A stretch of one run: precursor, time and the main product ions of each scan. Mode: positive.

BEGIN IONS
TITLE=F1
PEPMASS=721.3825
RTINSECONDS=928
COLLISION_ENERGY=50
629.8244 74
695.3439 100
END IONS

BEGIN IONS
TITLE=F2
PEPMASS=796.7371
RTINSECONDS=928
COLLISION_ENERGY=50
467.1853 52
553.3082 39
612.3869 30
637.3307 37
654.3568 55
749.4460 32
750.4398 36
767.4459 100
768.4415 43
794.0782 39
END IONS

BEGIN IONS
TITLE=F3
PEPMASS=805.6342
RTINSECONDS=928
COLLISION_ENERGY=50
648.5745 100
END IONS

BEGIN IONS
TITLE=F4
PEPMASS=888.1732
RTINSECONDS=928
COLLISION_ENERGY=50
110.0715 100
120.0808 53
129.1020 46
226.2393 20
END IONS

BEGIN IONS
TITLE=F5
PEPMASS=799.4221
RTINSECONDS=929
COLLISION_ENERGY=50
654.3555 100
767.4489 69
END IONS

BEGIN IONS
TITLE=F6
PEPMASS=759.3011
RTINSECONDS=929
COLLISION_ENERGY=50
478.4384 100
END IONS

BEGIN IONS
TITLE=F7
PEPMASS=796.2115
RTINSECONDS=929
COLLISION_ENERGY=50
796.2668 100
3337.5391 83
END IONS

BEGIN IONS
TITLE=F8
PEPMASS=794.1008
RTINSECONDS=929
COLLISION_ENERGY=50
97.2945 69
101.1977 57
110.0714 100
124.6272 53
557.0754 57
611.6718 62
END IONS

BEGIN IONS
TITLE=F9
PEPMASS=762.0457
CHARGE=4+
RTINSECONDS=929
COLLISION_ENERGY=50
228.4109 66
228.4367 100
767.2221 67
888.6423 65
947.4432 67
1211.9803 65
1621.4871 64
1860.8094 67
1954.7805 68
2099.2644 67
END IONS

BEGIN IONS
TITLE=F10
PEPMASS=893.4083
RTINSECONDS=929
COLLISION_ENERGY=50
449.2568 57
553.3162 78
607.8852 56
637.3359 60
654.3615 82
767.4440 100
820.4706 67
END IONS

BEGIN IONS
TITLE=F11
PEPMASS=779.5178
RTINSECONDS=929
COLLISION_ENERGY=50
655.8950 100
END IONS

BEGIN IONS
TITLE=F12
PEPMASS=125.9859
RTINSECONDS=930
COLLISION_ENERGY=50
75.8050 45
84.9599 97
94.3033 46
108.0446 100
END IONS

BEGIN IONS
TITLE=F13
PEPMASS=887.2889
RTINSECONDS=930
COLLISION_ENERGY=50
1359.8444 76
4185.0010 100
END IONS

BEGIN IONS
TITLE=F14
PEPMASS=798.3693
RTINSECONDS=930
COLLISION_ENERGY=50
1759.8737 61
2082.4543 67
5487.2290 100
END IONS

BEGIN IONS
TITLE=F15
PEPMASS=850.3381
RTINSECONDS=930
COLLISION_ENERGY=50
551.7933 100
END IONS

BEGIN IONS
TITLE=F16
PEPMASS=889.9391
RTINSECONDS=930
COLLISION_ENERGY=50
445.2102 31
466.2749 34
553.3047 39
654.3580 100
668.3083 30
697.3571 25
758.9178 28
767.4431 36
768.4519 38
866.5046 52
END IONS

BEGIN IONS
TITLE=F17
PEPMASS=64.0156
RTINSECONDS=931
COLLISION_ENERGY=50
43.1646 100
45.1204 91
END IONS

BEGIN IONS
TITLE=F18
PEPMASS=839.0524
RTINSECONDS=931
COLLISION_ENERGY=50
110.0717 100
120.0802 41
129.1024 66
518.5062 33
END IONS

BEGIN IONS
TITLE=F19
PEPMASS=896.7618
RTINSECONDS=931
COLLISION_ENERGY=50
553.3083 65
620.8521 74
654.3605 76
767.4319 100
END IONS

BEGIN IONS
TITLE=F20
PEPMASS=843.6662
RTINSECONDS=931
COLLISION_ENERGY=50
669.8069 57
763.4326 78
767.4434 100
788.0311 69
END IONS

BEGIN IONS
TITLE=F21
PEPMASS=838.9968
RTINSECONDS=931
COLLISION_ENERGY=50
110.0714 100
120.0806 40
129.1023 70
260.3020 30
265.9053 28
END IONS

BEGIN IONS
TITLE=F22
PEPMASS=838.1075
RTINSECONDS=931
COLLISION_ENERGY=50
110.0715 100
126.9514 97
299.2696 100
476.9453 92
583.8036 82
END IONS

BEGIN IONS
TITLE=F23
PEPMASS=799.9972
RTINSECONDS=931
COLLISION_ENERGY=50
455.5332 100
532.8099 99
END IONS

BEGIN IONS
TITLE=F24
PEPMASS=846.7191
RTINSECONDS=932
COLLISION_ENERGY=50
654.3562 100
END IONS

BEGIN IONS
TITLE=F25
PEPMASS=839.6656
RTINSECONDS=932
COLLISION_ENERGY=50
110.0713 100
196.0599 36
535.9164 41
678.0130 41
END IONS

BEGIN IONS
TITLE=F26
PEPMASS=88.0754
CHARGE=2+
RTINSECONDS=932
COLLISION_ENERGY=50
43.0177 18
70.0651 62
88.0755 100
END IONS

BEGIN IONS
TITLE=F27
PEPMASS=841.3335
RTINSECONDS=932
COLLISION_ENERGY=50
467.1886 32
524.2443 31
553.3091 47
636.8495 35
654.3565 100
655.3674 30
693.3851 34
767.4398 99
768.4492 36
820.4866 44
END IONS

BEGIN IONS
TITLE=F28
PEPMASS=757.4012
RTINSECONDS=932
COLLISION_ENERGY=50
414.5922 44
553.3026 59
654.3611 100
677.0179 42
753.7559 59
END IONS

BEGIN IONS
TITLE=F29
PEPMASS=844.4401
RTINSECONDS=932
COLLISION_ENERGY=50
422.1484 51
621.3556 61
654.3561 100
767.4490 60
END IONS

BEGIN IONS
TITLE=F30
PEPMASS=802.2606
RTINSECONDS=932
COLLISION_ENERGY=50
472.5759 100
END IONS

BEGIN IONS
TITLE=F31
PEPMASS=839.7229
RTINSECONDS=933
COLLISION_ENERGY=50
110.0708 100
120.0812 32
129.1026 36
136.0876 15
END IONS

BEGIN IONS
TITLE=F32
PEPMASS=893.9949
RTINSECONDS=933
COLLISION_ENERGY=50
654.3592 100
767.4459 98
768.4330 90
778.4338 82
813.4412 77
END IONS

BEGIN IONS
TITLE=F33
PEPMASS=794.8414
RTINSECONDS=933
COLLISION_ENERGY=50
109.7511 54
110.0718 100
159.2666 57
191.8896 64
370.2595 65
END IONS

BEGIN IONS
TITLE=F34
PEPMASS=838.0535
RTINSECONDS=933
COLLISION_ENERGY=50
95.3220 32
110.0715 100
129.1026 34
456.0919 31
END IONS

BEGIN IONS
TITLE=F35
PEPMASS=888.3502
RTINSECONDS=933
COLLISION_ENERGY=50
92.9633 20
110.0710 100
120.0812 35
129.1026 21
169.8137 17
218.8362 20
347.0276 16
451.7834 16
678.5990 20
END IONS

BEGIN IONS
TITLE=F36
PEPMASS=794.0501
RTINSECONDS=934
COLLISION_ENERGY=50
84.0814 96
111.8705 100
118.9845 90
161.0444 100
END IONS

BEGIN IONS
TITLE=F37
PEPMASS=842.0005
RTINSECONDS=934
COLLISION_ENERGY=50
467.1896 39
553.3110 46
654.3546 100
655.3588 44
724.3690 40
749.4435 46
767.4464 87
768.4496 59
772.4265 49
820.4800 42
END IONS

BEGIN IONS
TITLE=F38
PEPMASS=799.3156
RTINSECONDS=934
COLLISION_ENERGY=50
553.3069 54
637.3470 57
654.3632 100
656.3587 41
749.4467 55
767.4461 84
END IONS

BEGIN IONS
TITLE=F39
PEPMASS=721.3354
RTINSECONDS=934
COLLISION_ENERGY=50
811.9875 86
903.1841 94
1385.2761 100
1575.5642 100
END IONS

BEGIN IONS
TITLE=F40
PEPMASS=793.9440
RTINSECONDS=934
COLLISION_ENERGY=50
84.0806 100
86.0963 61
110.0710 83
111.0362 51
405.1853 52
END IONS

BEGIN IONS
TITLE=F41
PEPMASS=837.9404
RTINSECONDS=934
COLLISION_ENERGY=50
103.1276 35
110.0716 100
221.2867 33
228.4232 53
315.7251 33
END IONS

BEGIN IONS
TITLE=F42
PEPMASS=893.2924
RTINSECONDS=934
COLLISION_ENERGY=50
497.2179 64
553.3040 63
593.5066 54
637.3369 65
654.3574 95
767.4467 100
786.4204 62
833.4733 72
END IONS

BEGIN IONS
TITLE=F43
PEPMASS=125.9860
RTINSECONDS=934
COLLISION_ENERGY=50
48.3820 54
51.6496 56
59.8744 62
76.5841 52
84.9598 100
108.0446 79
END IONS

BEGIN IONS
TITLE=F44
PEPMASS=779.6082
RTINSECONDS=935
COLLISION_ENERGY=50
869.5043 82
910.5095 80
1744.6942 94
3114.0408 100
END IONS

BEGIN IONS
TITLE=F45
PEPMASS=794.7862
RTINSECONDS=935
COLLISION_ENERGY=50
84.0806 86
91.9977 75
110.0714 100
373.2488 78
391.4775 74
478.4009 84
649.0132 74
END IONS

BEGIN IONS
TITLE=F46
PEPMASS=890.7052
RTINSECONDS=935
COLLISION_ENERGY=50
524.2484 30
553.3109 39
637.3372 30
654.3583 100
749.4422 32
767.4421 87
768.4432 44
772.4179 37
820.4813 31
866.5015 39
END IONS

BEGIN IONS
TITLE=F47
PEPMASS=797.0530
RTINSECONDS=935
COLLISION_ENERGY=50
467.1885 35
524.2518 27
538.2209 30
553.3085 46
654.3544 100
655.3641 25
749.4549 23
767.4432 87
768.4410 36
791.4113 23
END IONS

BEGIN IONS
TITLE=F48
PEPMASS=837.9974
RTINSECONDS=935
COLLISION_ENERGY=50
110.0713 100
129.1019 60
320.0538 50
748.7490 56
761.2833 53
END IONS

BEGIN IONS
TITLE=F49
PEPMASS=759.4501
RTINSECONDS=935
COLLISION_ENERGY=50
592.8279 100
END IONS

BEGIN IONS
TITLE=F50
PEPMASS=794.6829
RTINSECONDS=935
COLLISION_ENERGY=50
86.0963 66
110.0712 100
145.9222 66
552.4349 71
END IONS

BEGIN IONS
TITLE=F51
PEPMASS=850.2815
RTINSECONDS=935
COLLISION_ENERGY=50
654.3590 100
712.3803 72
787.1107 60
END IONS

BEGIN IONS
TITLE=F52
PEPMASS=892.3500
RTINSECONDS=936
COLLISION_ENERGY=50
466.2654 41
489.7934 47
654.3630 100
767.4354 82
END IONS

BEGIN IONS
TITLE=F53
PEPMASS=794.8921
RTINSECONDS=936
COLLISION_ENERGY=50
413.4286 75
413.5023 100
454.0329 92
457.8010 70
575.0198 83
612.6671 79
663.2686 93
683.2458 95
683.8755 84
688.4103 78
END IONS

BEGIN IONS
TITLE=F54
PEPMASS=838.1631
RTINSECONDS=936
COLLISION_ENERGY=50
94.0987 80
110.0712 100
129.1018 91
135.1454 55
415.1838 70
806.2184 67
END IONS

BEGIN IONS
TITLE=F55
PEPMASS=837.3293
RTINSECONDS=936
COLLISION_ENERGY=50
102.9958 22
110.0714 100
120.0812 30
141.9167 21
220.7577 21
676.3066 29
END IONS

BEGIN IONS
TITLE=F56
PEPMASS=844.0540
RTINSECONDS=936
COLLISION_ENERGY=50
553.3076 51
654.3578 100
708.3583 50
767.4468 79
END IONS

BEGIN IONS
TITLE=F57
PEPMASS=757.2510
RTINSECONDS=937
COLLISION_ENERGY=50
467.1891 58
553.3044 60
654.3580 100
728.4186 44
END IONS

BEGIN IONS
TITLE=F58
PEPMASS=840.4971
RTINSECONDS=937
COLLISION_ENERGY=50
522.2888 35
524.2532 57
538.2215 37
554.3044 38
557.7722 38
593.9030 48
654.3589 100
767.4477 66
768.4416 40
814.4301 51
END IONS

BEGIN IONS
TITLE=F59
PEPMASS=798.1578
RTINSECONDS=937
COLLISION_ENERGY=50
470.7234 69
654.3531 100
END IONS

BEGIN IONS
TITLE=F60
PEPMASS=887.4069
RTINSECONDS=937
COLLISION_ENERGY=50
568.5146 82
828.9708 100
END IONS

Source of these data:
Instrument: Thermo Orbitrap Exploris 240
Run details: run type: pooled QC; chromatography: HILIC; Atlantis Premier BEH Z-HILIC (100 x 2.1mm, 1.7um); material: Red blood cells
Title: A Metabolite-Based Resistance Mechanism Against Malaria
